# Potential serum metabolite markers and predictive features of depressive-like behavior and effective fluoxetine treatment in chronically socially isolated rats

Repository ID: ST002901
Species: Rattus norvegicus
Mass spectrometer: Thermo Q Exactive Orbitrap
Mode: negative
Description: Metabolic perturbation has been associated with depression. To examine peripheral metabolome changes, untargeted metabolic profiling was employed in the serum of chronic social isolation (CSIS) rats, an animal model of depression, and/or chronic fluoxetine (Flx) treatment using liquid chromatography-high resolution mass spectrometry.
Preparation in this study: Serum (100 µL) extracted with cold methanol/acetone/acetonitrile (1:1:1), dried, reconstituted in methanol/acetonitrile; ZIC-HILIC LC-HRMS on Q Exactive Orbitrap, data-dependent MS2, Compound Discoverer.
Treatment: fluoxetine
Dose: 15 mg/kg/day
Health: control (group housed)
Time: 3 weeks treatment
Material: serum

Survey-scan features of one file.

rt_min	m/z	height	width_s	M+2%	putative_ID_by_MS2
14.99	89.0250	3.6e7	23	-
14.99	87.0094	1.3e6	43	-
15.04	158.9795	1.2e6	59	14
15.04	61.9882	6.0e5	30	-
15.15	91.0043	2.4e6	46	-
15.32	186.1255	1.3e6	13	-
15.32	92.0351	8.3e5	155	-
15.37	89.0250	3.7e7	30	-
15.76	89.0250	3.8e7	39	-
15.76	61.9882	6.8e5	40	-
15.81	160.8430	1.4e6	10	96
15.86	96.9610	3.0e6	13	-
15.92	91.0043	1.9e6	13	-
16.03	103.0411	6.1e5	75	-
16.14	154.0633	7.3e7	13	-
16.14	163.0744	1.1e7	13	-
16.14	309.1316	1.7e6	13	-
16.14	110.0737	8.5e5	13	-
16.14	155.0604	7.7e5	13	-
16.14	331.1135	6.3e5	13	-
16.19	87.0093	1.3e6	16	-
16.19	90.0283	1.2e6	16	-
16.19	92.0351	9.0e5	29	-
16.30	89.0251	3.4e7	13	-
16.46	89.0250	4.0e7	16	-
16.46	90.0283	1.4e6	10	-
16.52	173.1052	6.8e7	13	-
16.52	131.0838	2.3e7	13	-
16.52	183.1133	3.8e6	13	-
16.52	347.2160	2.2e6	13	-
16.52	156.0790	1.6e6	13	4
16.52	393.2215	1.3e6	13	-
16.52	87.0094	1.3e6	26	-
16.52	219.1102	1.3e6	13	-
16.52	567.3331	1.2e6	13	-
16.52	174.1026	9.9e5	13	-
16.52	241.0921	8.6e5	16	-
16.52	138.0946	8.0e5	13	-
16.52	521.3272	6.1e5	13	-
16.57	92.0351	9.0e5	30	-
16.85	92.0351	9.4e5	33	-
16.85	225.0998	9.3e5	13	-	Carnosine, C9H14N4O3 [M-H]-
16.90	145.0994	8.0e6	13	-
16.96	89.0250	4.1e7	40	1
16.96	91.0043	2.1e6	26	-
16.96	87.0094	1.2e6	33	-
16.96	103.0411	6.1e5	30	-
17.23	87.0095	1.1e6	26	-
17.29	92.0351	9.5e5	13	-
17.29	131.0838	9.3e5	13	-
17.34	89.0250	3.8e7	80	-
17.62	89.0250	3.6e7	20	-
18.12	307.1510	1.5e6	13	2	C12H23N2O7-
18.39	92.0351	9.2e5	33	-
18.78	89.0250	3.6e7	27	-
18.78	112.9870	2.1e6	93	-
18.78	87.0094	1.2e6	60	-
18.89	87.0094	1.1e6	23	-
19.11	89.0250	3.5e7	30	-
19.11	112.9870	2.1e6	264	-
19.11	87.0094	1.2e6	46	-
19.17	92.0351	9.5e5	56	-
19.44	89.0251	3.4e7	23	-
19.66	89.0250	3.3e7	16	-
19.83	91.0042	2.8e6	26	-
19.83	92.0351	9.3e5	30	-
19.88	89.0250	3.4e7	20	1
19.99	89.0250	3.4e7	10	-
20.10	89.0250	3.3e7	13	-
20.10	174.9569	4.6e6	39	1
20.27	90.0284	1.1e6	20	-
20.32	92.0351	9.8e5	20	-
20.60	91.0043	2.6e6	16	-
20.71	87.0094	1.1e6	26	-
20.71	90.0284	1.1e6	40	-
21.03	134.8666	1.7e6	13	-
21.03	132.8691	1.7e6	13	-
21.09	89.0250	3.3e7	26	-
21.15	92.0351	9.4e5	40	-
21.31	89.0250	3.3e7	30	1
21.31	87.0094	1.1e6	49	-
21.42	91.0043	3.0e6	49	-
21.64	89.0250	3.3e7	20	-
21.75	87.0094	1.1e6	20	-
21.80	91.0043	3.0e6	36	-
21.86	89.0251	3.2e7	13	-
21.91	92.0351	9.2e5	30	-
21.97	91.0043	2.5e6	23	-
22.30	87.0094	1.1e6	30	-
22.35	89.0250	3.1e7	13	-
22.46	91.0043	2.2e6	10	-
22.79	89.0250	3.3e7	16	1
22.85	190.9292	3.6e6	40	1
22.85	146.9397	1.5e6	36	1
22.85	87.0093	1.1e6	40	-
22.85	92.0351	9.7e5	46	-
22.90	89.0250	3.1e7	20	1
23.29	87.0094	1.0e6	20	-
23.34	89.0250	3.1e7	40	-
23.51	92.0351	9.6e5	20	-
23.78	112.9870	1.9e6	56	-
23.78	87.0094	1.1e6	36	-
23.78	92.0351	9.4e5	30	-
23.84	89.0251	3.0e7	13	-
24.06	91.0043	2.7e6	119	-
24.11	89.0250	3.1e7	49	-
24.11	87.0094	1.0e6	26	-
24.22	89.0250	3.0e7	16	1
24.22	168.8371	6.0e5	20	-
24.27	92.0351	9.6e5	20	-
24.27	170.8342	9.3e5	43	52
24.49	92.0351	9.1e5	20	-
24.66	112.9870	1.7e6	69	-
24.77	89.0250	2.9e7	30	-
25.04	160.8430	7.4e5	49	-
25.32	162.8401	7.9e5	76	-
25.49	89.0251	2.7e7	36	-
25.49	87.0094	9.3e5	70	-
25.54	92.0350	7.4e5	20	-
25.82	92.0351	8.0e5	47	-
25.87	91.0043	2.1e6	87	-
25.87	112.9870	1.5e6	137	-
25.87	87.0094	9.5e5	17	-
25.87	90.0284	9.3e5	30	-
26.04	89.0250	2.7e7	37	-
26.32	89.0250	2.6e7	17	-
26.37	160.8431	1.7e6	47	-
26.48	89.0250	2.4e7	10	-
26.65	89.0250	2.4e7	13	-
26.82	89.0250	2.4e7	14	-
26.82	87.0094	8.3e5	13	-
26.87	91.0043	1.9e6	10	-
26.99	89.0250	2.4e7	33	-
26.99	91.0043	1.7e6	13	-
26.99	164.8370	6.9e5	154	-
27.15	160.8431	2.3e6	107	-
27.15	162.8401	2.2e6	160	-
27.21	91.0043	1.5e6	20	-
27.21	90.0284	7.6e5	43	-
27.49	91.0043	1.4e6	33	-
27.49	187.8618	1.2e6	131	-
27.49	189.8588	7.6e5	131	-
28.04	89.0251	1.7e7	13	-
28.10	91.0043	1.2e6	23	-
28.10	87.0094	6.2e5	27	-
28.16	89.0250	1.8e7	51	-
28.33	90.0283	5.9e5	37	-
28.33	87.0095	5.9e5	30	-
28.78	197.8086	1.3e6	95	47
28.78	195.8116	9.8e5	95	1
28.78	149.9955	8.2e5	355	-
28.95	89.0250	1.4e7	27	-
29.17	61.9882	6.2e5	34	-
29.40	89.0250	1.1e7	24	-
29.68	89.0251	1.1e7	70	-
30.21	61.9883	7.6e5	18	-
30.50	61.9883	8.8e5	78	-
31.56	89.0250	7.1e6	14	-
31.86	89.0250	8.1e6	29	-
32.04	61.9882	1.2e6	50	-
32.15	149.9955	6.0e5	14	-
32.33	61.9882	1.3e6	21	-
32.39	89.0250	8.8e6	28	-
32.50	61.9883	1.3e6	35	-
32.56	89.0250	8.6e6	46	-
